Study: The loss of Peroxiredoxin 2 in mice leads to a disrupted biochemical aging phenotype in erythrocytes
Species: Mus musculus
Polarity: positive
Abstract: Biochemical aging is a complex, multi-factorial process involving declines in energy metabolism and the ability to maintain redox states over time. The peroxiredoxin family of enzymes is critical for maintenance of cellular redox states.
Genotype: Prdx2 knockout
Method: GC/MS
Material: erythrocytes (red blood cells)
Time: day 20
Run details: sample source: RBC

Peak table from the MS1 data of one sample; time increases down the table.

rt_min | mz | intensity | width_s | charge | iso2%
3.02 | 252.0 | 2.0e5 | 1 | - | -
3.05 | 208.1 | 3.2e5 | 1 | - | -
3.05 | 203.9 | 2.5e5 | 1 | - | -
3.05 | 211.9 | 7.1e4 | 1 | - | -
3.05 | 203.2 | 2.2e5 | 1 | - | -
3.06 | 121.6 | 1.4e5 | 1 | - | -
3.07 | 182.3 | 6.4e4 | 1 | - | -
3.10 | 65.9 | 1.6e5 | 2 | - | -
3.10 | 166.2 | 1.6e5 | 1 | 1 | -
3.10 | 165.6 | 1.3e5 | 2 | - | -
3.10 | 64.1 | 8.7e4 | 1 | - | -
3.11 | 99.4 | 2.3e5 | 3 | - | -
3.11 | 128.3 | 1.6e5 | 2 | - | -
3.11 | 143.3 | 1.9e5 | 3 | - | -
3.11 | 142.2 | 1.6e5 | 1 | - | -
3.11 | 102.1 | 1.6e5 | 4 | - | -
3.12 | 159.1 | 1.2e5 | 2 | - | -
3.12 | 184.7 | 8.9e4 | 2 | - | -
3.12 | 185.5 | 9.2e4 | 2 | - | -
3.14 | 281.2 | 2.3e5 | 12 | - | -
3.14 | 52.1 | 1.6e5 | 1 | - | -
3.14 | 115.6 | 8.9e4 | 1 | - | -
3.14 | 136.0 | 6.4e4 | 1 | - | -
3.14 | 150.2 | 2.2e5 | 1 | - | -
3.14 | 135.1 | 1.8e5 | 1 | - | -
3.14 | 241.4 | 1.0e5 | 1 | - | -
3.14 | 98.3 | 7.7e4 | 2 | - | -
3.17 | 130.7 | 1.9e5 | 1 | - | -
3.17 | 50.3 | 6.6e4 | 2 | - | -
3.17 | 145.9 | 2.9e5 | 2 | - | -
3.17 | 145.0 | 2.1e5 | 2 | - | -
3.17 | 132.1 | 1.6e5 | 1 | - | -
3.17 | 209.2 | 1.3e5 | 4 | - | -
3.17 | 280.6 | 9.4e4 | 2 | - | -
3.17 | 113.3 | 9.1e4 | 3 | - | -
3.17 | 134.1 | 7.6e4 | 2 | - | -
3.17 | 124.9 | 7.1e4 | 1 | - | -
3.18 | 117.0 | 3.1e5 | 1 | - | -
3.18 | 137.0 | 2.9e5 | 1 | 1 | -
3.18 | 65.2 | 2.7e5 | 1 | - | -
